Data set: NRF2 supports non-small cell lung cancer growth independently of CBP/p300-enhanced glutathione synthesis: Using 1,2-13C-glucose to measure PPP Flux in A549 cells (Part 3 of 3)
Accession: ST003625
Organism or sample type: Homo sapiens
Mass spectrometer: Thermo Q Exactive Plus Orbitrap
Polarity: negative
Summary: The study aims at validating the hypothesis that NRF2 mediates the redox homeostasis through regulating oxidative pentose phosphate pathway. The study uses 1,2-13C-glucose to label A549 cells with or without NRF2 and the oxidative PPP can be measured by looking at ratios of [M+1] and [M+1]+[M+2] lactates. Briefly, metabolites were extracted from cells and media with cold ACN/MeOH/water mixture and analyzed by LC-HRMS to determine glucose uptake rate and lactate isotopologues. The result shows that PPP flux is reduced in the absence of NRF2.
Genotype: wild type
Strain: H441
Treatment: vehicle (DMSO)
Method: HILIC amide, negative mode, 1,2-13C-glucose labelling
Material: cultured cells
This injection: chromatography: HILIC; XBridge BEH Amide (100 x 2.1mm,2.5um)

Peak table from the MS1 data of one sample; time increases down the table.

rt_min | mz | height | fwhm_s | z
4.25 | 305.039 | 1.5e6 | 14 | -
4.25 | 440.998 | 4.0e6 | 8 | -
4.25 | 605.005 | 1.8e6 | 8 | -
4.25 | 118.968 | 1.0e6 | 5 | -
4.25 | 141.003 | 9.6e5 | 3 | -
4.25 | 280.979 | 9.2e5 | 13 | -
4.25 | 526.988 | 6.2e5 | 6 | -
4.25 | 196.059 | 5.1e5 | 3 | -
4.25 | 469.351 | 4.3e5 | 4 | -
4.25 | 249.976 | 4.0e5 | 3 | -
4.26 | 523.001 | 3.4e6 | 10 | -
4.26 | 687.008 | 1.1e6 | 8 | -
4.26 | 223.011 | 6.4e5 | 4 | -
4.26 | 387.268 | 6.2e5 | 3 | -
4.26 | 387.060 | 5.8e5 | 2 | -
4.26 | 305.047 | 5.8e5 | 3 | -
4.26 | 171.027 | 6.1e5 | 11 | -
4.26 | 70.450 | 3.9e5 | 2 | -
4.27 | 79.450 | 1.2e6 | 2 | -
4.27 | 550.989 | 6.1e5 | 3 | -
4.27 | 370.011 | 4.9e5 | 4 | -
4.27 | 582.065 | 1.5e6 | 3 | -
4.27 | 402.037 | 1.4e6 | 3 | -
4.27 | 320.034 | 1.0e6 | 3 | -
4.27 | 444.985 | 7.8e5 | 5 | -
4.27 | 458.063 | 6.1e5 | 2 | -
4.27 | 442.002 | 5.8e5 | 3 | -
4.27 | 306.017 | 4.6e5 | 2 | -
4.27 | 336.057 | 2.9e6 | 2 | -
4.27 | 744.066 | 1.6e6 | 2 | -
4.27 | 484.040 | 1.1e6 | 3 | -
4.27 | 158.034 | 8.8e5 | 2 | -
4.27 | 404.044 | 5.4e5 | 2 | -
4.28 | 252.046 | 4.1e6 | 3 | 1
4.28 | 418.059 | 3.2e6 | 2 | -
4.28 | 156.027 | 3.0e6 | 2 | -
4.28 | 304.852 | 1.2e6 | 6 | -
4.28 | 199.069 | 1.1e6 | 2 | -
4.28 | 566.044 | 1.0e6 | 3 | -
4.28 | 359.999 | 6.4e5 | 6 | -
4.28 | 238.031 | 6.3e5 | 3 | -
4.28 | 580.059 | 4.9e6 | 3 | 1
4.28 | 662.062 | 2.8e6 | 2 | 1
4.28 | 141.007 | 1.3e6 | 5 | -
4.28 | 648.046 | 6.4e5 | 2 | -
4.29 | 141.008 | 3.2e6 | 5 | -
4.29 | 212.054 | 2.7e6 | 4 | -
4.29 | 127.003 | 1.9e6 | 2 | -
4.29 | 798.046 | 1.8e6 | 11 | -
4.29 | 254.053 | 1.3e6 | 2 | -
4.29 | 79.450 | 1.3e6 | 2 | -
4.29 | 386.782 | 1.2e6 | 6 | -
4.29 | 554.040 | 9.0e5 | 12 | -
4.29 | 376.061 | 8.4e5 | 6 | -
4.29 | 468.704 | 7.8e5 | 6 | -
4.29 | 524.004 | 4.5e5 | 5 | -
4.29 | 456.017 | 4.7e6 | 17 | -
4.29 | 130.050 | 2.3e6 | 5 | -
4.29 | 469.002 | 1.0e6 | 5 | -
4.29 | 294.057 | 8.1e5 | 4 | -
4.29 | 68.781 | 6.1e5 | 4 | -
4.29 | 97.026 | 3.1e5 | 4 | -
4.30 | 212.065 | 3.9e6 | 2 | -
4.30 | 294.069 | 9.9e5 | 2 | -
4.30 | 130.061 | 7.2e5 | 2 | -
4.30 | 387.060 | 6.4e5 | 3 | -
4.30 | 622.081 | 5.3e5 | 1 | -
4.30 | 376.072 | 1.4e6 | 2 | -
4.30 | 70.450 | 5.0e5 | 2 | -
4.30 | 144.023 | 4.1e5 | 3 | -
4.30 | 746.072 | 3.6e5 | 1 | -
4.30 | 458.076 | 1.2e6 | 2 | -
4.30 | 472.037 | 7.9e5 | 12 | -
4.30 | 127.047 | 5.3e5 | 4 | -
4.31 | 61.226 | 1.5e6 | 20 | -
4.31 | 61.338 | 8.7e5 | 6 | -
4.31 | 82.002 | 7.5e5 | 6 | -
4.31 | 550.618 | 4.2e5 | 7 | -
4.31 | 304.995 | 4.1e5 | 5 | -
4.31 | 704.074 | 3.2e5 | 3 | -
4.32 | 783.027 | 2.0e6 | 10 | -
4.32 | 457.019 | 1.3e6 | 8 | -
4.32 | 239.077 | 7.2e5 | 3 | -
4.32 | 117.258 | 5.6e5 | 21 | -
4.32 | 551.067 | 5.3e5 | 2 | -
4.32 | 149.045 | 5.3e5 | 2 | -
4.32 | 551.452 | 4.4e5 | 3 | -
4.32 | 387.052 | 1.9e6 | 26 | -
4.32 | 305.041 | 1.9e6 | 13 | -
4.32 | 305.196 | 1.3e6 | 10 | -
4.32 | 387.275 | 1.2e6 | 4 | -
4.32 | 469.064 | 1.2e6 | 20 | -
4.32 | 469.361 | 7.5e5 | 6 | -
4.32 | 127.046 | 7.4e5 | 2 | -
4.33 | 635.041 | 3.0e6 | 20 | 1
4.33 | 223.031 | 8.4e5 | 8 | -
4.33 | 458.063 | 5.8e5 | 3 | -
4.33 | 401.042 | 4.3e5 | 3 | -
4.33 | 413.006 | 1.7e6 | 2 | -
4.33 | 96.757 | 8.1e5 | 21 | -
4.33 | 223.128 | 8.0e5 | 6 | -
4.33 | 70.450 | 5.6e5 | 2 | -
4.34 | 248.999 | 2.8e6 | 2 | -
4.34 | 331.002 | 2.2e6 | 2 | -
4.34 | 495.009 | 1.7e6 | 2 | -
4.34 | 145.013 | 1.4e6 | 2 | -
4.34 | 468.995 | 1.4e6 | 21 | -
4.34 | 577.012 | 1.2e6 | 2 | -
4.34 | 659.015 | 8.2e5 | 2 | -
4.34 | 442.002 | 6.0e5 | 3 | -
4.34 | 169.002 | 4.9e5 | 1 | -
4.34 | 550.605 | 3.9e5 | 2 | -
4.34 | 166.995 | 3.4e6 | 2 | -
4.34 | 142.074 | 3.1e5 | 2 | -
4.34 | 620.024 | 2.2e6 | 20 | 1
4.34 | 79.450 | 1.4e6 | 8 | -
4.34 | 95.980 | 1.2e6 | 3 | -
4.34 | 223.008 | 1.0e6 | 10 | -
4.34 | 61.338 | 9.2e5 | 3 | -
4.34 | 551.077 | 8.7e5 | 3 | -
4.34 | 68.781 | 7.1e5 | 6 | -
4.34 | 222.909 | 5.5e5 | 2 | -
4.35 | 70.338 | 3.2e6 | 20 | -
4.35 | 141.028 | 1.6e6 | 3 | -
4.35 | 101.023 | 9.9e5 | 3 | -
4.35 | 168.988 | 3.7e5 | 4 | -
4.35 | 137.759 | 3.6e5 | 5 | -
4.35 | 88.562 | 3.2e5 | 6 | -
4.35 | 879.045 | 1.2e6 | 12 | -
4.35 | 452.014 | 4.3e5 | 5 | -
4.35 | 294.983 | 4.2e5 | 3 | -
4.36 | 124.000 | 4.7e6 | 12 | -
4.36 | 468.706 | 7.2e5 | 3 | -
4.36 | 799.047 | 6.0e5 | 11 | -
4.36 | 370.011 | 5.6e5 | 6 | -
4.36 | 95.980 | 5.8e5 | 6 | -
4.36 | 111.019 | 3.3e5 | 3 | -
4.37 | 126.954 | 6.1e5 | 10 | -
4.37 | 553.038 | 4.8e6 | 20 | -
4.37 | 717.044 | 1.8e6 | 13 | -
4.37 | 141.027 | 1.1e6 | 4 | -
4.37 | 61.338 | 9.2e5 | 6 | -
4.37 | 528.067 | 9.0e5 | 4 | -
4.37 | 186.038 | 8.0e5 | 4 | -
4.37 | 127.046 | 5.9e5 | 6 | -
4.37 | 126.995 | 5.9e5 | 10 | -
4.38 | 387.000 | 2.0e6 | 26 | -
4.38 | 364.061 | 1.7e6 | 3 | -
4.38 | 221.004 | 1.2e6 | 2 | -
4.38 | 308.031 | 8.2e5 | 9 | -
4.38 | 305.047 | 7.3e5 | 7 | -
4.38 | 703.028 | 5.2e5 | 3 | -
4.38 | 118.050 | 3.9e6 | 4 | -
4.38 | 117.018 | 1.4e6 | 2 | -
4.38 | 282.057 | 1.3e6 | 3 | -
4.38 | 70.337 | 8.3e5 | 17 | -
4.38 | 303.008 | 6.4e5 | 2 | -
4.38 | 731.014 | 3.4e5 | 3 | -
4.38 | 446.064 | 1.6e6 | 3 | -
4.38 | 201.057 | 7.1e5 | 3 | -
4.38 | 469.357 | 6.6e5 | 7 | -
4.39 | 610.070 | 6.1e5 | 3 | -
4.39 | 166.043 | 4.5e5 | 8 | -
4.39 | 387.273 | 1.2e6 | 6 | -
4.39 | 386.993 | 9.1e5 | 20 | -
4.40 | 141.034 | 8.6e5 | 7 | -
4.40 | 249.977 | 4.9e5 | 4 | -
4.40 | 70.450 | 4.7e5 | 3 | -
4.40 | 119.034 | 4.6e5 | 4 | -
4.40 | 74.023 | 2.1e6 | 1 | -
4.40 | 252.047 | 1.3e6 | 2 | -
4.40 | 223.127 | 7.9e5 | 7 | -
4.40 | 744.066 | 5.6e5 | 2 | -
4.41 | 416.053 | 2.8e6 | 2 | 1
4.41 | 498.056 | 2.0e6 | 2 | -
4.41 | 580.059 | 1.5e6 | 3 | -
4.41 | 662.062 | 7.7e5 | 2 | -
4.41 | 334.050 | 2.2e6 | 2 | -
4.41 | 165.040 | 6.8e5 | 9 | -
4.41 | 382.996 | 6.7e5 | 2 | -
4.41 | 551.451 | 4.5e5 | 5 | -
4.42 | 238.031 | 3.6e6 | 2 | -
4.42 | 300.992 | 8.0e5 | 2 | -
4.42 | 306.019 | 7.7e5 | 4 | -
4.42 | 158.938 | 4.2e5 | 5 | -
4.42 | 179.037 | 4.1e5 | 4 | -
4.42 | 566.044 | 5.0e6 | 3 | 1
4.42 | 730.050 | 1.7e6 | 3 | -
4.42 | 812.053 | 6.7e5 | 2 | -
4.42 | 115.003 | 5.5e5 | 2 | -
4.42 | 648.047 | 3.4e6 | 3 | 1
4.42 | 197.006 | 8.4e5 | 1 | -
4.42 | 550.616 | 4.4e5 | 7 | -
4.42 | 156.990 | 3.7e5 | 1 | -
4.42 | 62.895 | 3.1e5 | 1 | -
4.43 | 140.854 | 3.5e5 | 7 | -
4.43 | 184.058 | 1.9e6 | 2 | -
4.43 | 387.006 | 1.7e6 | 20 | -
4.43 | 430.068 | 1.0e6 | 2 | -
4.43 | 348.065 | 8.1e5 | 2 | -
